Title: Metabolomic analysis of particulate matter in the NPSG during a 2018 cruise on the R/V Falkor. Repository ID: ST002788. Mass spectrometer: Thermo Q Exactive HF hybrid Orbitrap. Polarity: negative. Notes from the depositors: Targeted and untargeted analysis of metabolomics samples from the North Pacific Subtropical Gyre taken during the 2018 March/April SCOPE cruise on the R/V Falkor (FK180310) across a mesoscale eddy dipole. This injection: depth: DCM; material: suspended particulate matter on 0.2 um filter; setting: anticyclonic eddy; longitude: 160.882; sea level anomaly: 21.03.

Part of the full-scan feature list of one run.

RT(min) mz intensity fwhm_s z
0.08 117.019 6.1e5 11 -
0.10 96.976 6.1e5 7 -
0.10 133.944 5.7e5 4 -
0.10 87.019 4.1e5 7 -
0.12 60.983 6.3e5 5 -
0.12 156.942 5.6e5 4 -
0.13 164.082 6.8e5 5 -
0.13 101.034 5.5e5 4 -
0.13 182.057 5.3e5 6 -
0.13 71.013 4.9e5 5 -
0.13 155.045 4.8e5 5 -
0.13 128.034 4.0e5 4 -
0.13 84.044 3.6e5 6 -
0.13 138.019 3.2e5 5 -
0.13 235.083 2.7e5 8 -
0.13 227.403 2.6e5 14 -
0.15 60.869 3.4e5 5 -
0.15 80.011 2.3e5 14 -
0.16 73.028 4.4e5 52 -
0.16 101.023 2.0e5 47 -
0.16 227.202 1.2e5 17 -
0.18 331.140 1.3e5 9 -
0.19 61.027 1.9e5 6 -
0.19 166.050 9.7e4 7 -
0.21 365.182 1.0e5 12 -
0.21 319.140 9.8e4 5 -
0.22 80.964 3.7e5 24 -
0.22 260.123 1.3e5 7 -
0.22 239.140 1.0e5 6 -
0.22 243.160 8.6e4 7 -
0.24 195.905 2.4e5 14 -
0.24 60.974 1.9e5 24 -
0.24 293.124 1.1e5 6 -
0.24 117.091 1.1e5 8 -
0.24 123.044 1.0e5 14 -
0.24 272.884 9.5e4 7 -
0.25 60.870 5.0e5 13 -
0.25 389.182 1.4e5 49 -
0.25 192.911 8.3e4 14 -
0.27 315.145 2.0e5 46 -
0.27 349.151 1.4e5 10 -
0.27 215.165 1.2e5 7 -
0.27 101.035 9.0e4 6 -
0.28 61.009 2.0e5 28 -
0.28 249.098 1.0e5 17 -
0.28 229.072 8.9e4 7 -
0.30 135.970 4.5e5 13 -
0.30 75.993 1.2e5 11 -
0.30 299.150 1.2e5 8 -
0.30 200.173 1.1e5 10 -
0.31 130.040 4.9e5 7 -
0.31 131.035 4.5e5 9 -
0.31 198.078 2.6e5 7 -
0.31 61.036 2.4e5 29 -
0.31 144.056 2.3e5 9 -
0.31 121.040 1.7e5 6 -
0.31 162.067 1.6e5 24 -
0.33 227.398 1.9e5 16 -
0.33 215.074 1.1e5 10 -
0.35 373.187 1.8e5 42 -
0.35 329.161 1.6e5 46 -
0.35 61.027 1.6e5 12 -
0.35 89.060 1.6e5 26 -
0.35 96.969 1.0e5 16 -
0.36 391.198 2.2e5 78 -
0.36 293.125 1.1e5 5 -
0.36 133.040 1.0e5 8 -
0.38 124.998 1.5e5 12 -
0.38 319.140 1.4e5 29 -
0.38 103.039 1.2e5 14 -
0.38 301.129 1.2e5 25 -
0.39 336.328 1.4e5 18 -
0.39 127.075 1.0e5 7 -
0.41 363.167 1.5e5 59 -
0.42 333.156 4.2e5 120 -
0.42 105.959 3.5e5 13 -
0.42 349.187 1.4e5 27 -
0.42 293.161 1.3e5 28 -
0.42 301.166 1.0e5 6 -
0.44 405.214 1.5e5 30 -
0.44 393.213 1.2e5 10 -
0.44 261.135 1.1e5 19 -
0.45 60.975 1.9e5 15 -
0.45 101.034 9.4e4 7 -
0.47 245.139 1.7e5 34 -
0.47 158.008 8.3e4 8 -
0.50 127.039 2.9e5 63 -
0.50 260.122 1.5e5 11 -
0.50 299.150 1.3e5 6 -
0.50 247.082 9.1e4 6 -
0.51 227.201 1.1e5 5 -
0.53 317.161 4.5e5 96 -
0.53 200.173 1.0e5 6 -
0.55 345.156 1.7e5 56 -
0.55 206.075 1.2e5 14 -
0.55 202.073 1.2e5 6 -
0.55 103.039 1.1e5 16 -
0.56 60.974 2.0e5 10 -
0.56 277.166 1.8e5 53 -
0.56 205.108 1.2e5 8 -
0.59 331.177 2.1e5 51 -
0.59 199.097 1.6e5 35 -
0.59 365.182 1.2e5 33 -
0.59 167.071 7.4e4 8 -
0.61 60.870 4.8e5 6 -
0.61 227.389 2.0e5 19 -
0.61 61.009 1.8e5 25 -
0.61 285.135 1.8e5 37 -
0.62 61.017 4.6e5 14 -
0.62 137.940 1.4e5 11 -
0.62 166.957 1.2e5 7 -
0.62 357.193 1.1e5 8 -
0.65 375.203 2.7e5 70 -
0.65 307.140 2.5e5 67 -
0.65 239.140 1.2e5 23 -
0.67 117.091 1.7e5 52 -
0.67 403.198 1.1e5 5 -
0.67 157.015 8.5e4 9 -
0.68 75.993 1.5e5 17 -
0.68 359.172 1.1e5 6 -
0.68 127.075 1.0e5 7 -
0.70 135.970 4.5e5 25 -
0.70 77.968 7.9e4 8 -
0.71 99.044 2.8e5 92 -
0.71 393.214 1.1e5 12 -
0.71 449.240 1.1e5 8 -
0.73 89.023 1.1e5 20 -
0.74 199.134 1.3e5 18 -
0.76 60.869 5.8e5 7 -
0.76 189.113 7.9e4 5 -
0.77 121.051 6.3e5 4 -
0.77 157.051 6.0e5 4 -
0.77 120.056 5.7e5 7 -
0.77 105.045 5.6e5 10 -
0.77 130.040 5.4e5 5 -
0.77 133.051 5.3e5 5 -
0.77 148.051 4.8e5 9 -
0.77 136.051 4.1e5 5 -
0.77 147.067 3.6e5 5 -
0.77 146.071 3.2e5 5 -
0.77 186.078 3.0e5 7 -
0.77 61.027 2.7e5 9 -
0.77 93.008 1.6e5 7 -
0.77 261.098 1.2e5 23 -
0.77 164.046 8.2e4 6 -
0.80 60.974 1.6e5 11 -
0.80 132.983 1.3e5 9 -
0.80 293.125 1.3e5 47 -
0.80 157.015 9.3e4 13 -
0.82 199.097 1.7e5 12 -
0.82 301.130 1.4e5 49 -
0.82 119.034 1.2e5 9 -
0.82 123.044 1.1e5 8 -
0.82 227.201 1.1e5 10 -
0.82 231.123 1.0e5 13 -
0.82 283.119 1.0e5 6 -
0.82 215.165 1.0e5 16 -
0.82 407.193 9.7e4 14 -
0.83 227.384 2.1e5 17 -
0.83 311.169 1.4e5 11 -
0.85 60.870 4.6e5 15 -
0.85 61.027 2.8e5 27 -
0.85 123.901 1.6e5 54 -
0.86 336.328 1.3e5 17 -
0.86 83.049 1.3e5 5 -
0.86 249.098 1.0e5 8 -
0.88 200.173 1.5e5 37 -
0.88 247.082 1.3e5 18 -
0.88 293.161 1.0e5 12 -
0.89 60.957 3.2e5 60 -
0.89 111.044 1.1e5 10 -
0.91 115.039 1.8e5 47 -
0.91 110.035 1.7e5 15 -
0.91 111.019 1.4e5 26 -
0.92 61.005 1.5e5 24 -
0.95 180.958 2.3e5 76 -
0.95 239.140 1.3e5 5 -
0.97 197.082 9.6e4 6 -
0.97 203.056 9.3e4 15 -
0.97 199.134 8.3e4 11 -
0.98 189.077 2.6e5 6 -
0.98 144.056 2.0e5 12 -
0.98 149.046 1.4e5 8 -
0.98 249.098 1.2e5 25 -
0.98 325.184 1.1e5 14 -
1.00 61.115 7.1e5 14 -
1.00 60.870 6.9e5 9 -
1.00 119.034 1.1e5 15 -
1.02 103.039 1.9e5 26 -
1.03 95.024 1.4e5 16 -
1.08 129.055 4.2e5 106 -
1.08 101.023 1.3e5 15 -
1.08 109.941 1.2e5 28 -
1.09 99.925 1.5e5 5 -
1.09 317.125 1.3e5 6 -
1.11 105.045 5.5e5 10 -
1.11 92.024 4.6e5 7 -
1.11 162.067 2.2e5 11 -
1.11 227.379 2.1e5 21 -
1.11 146.071 1.8e5 6 -
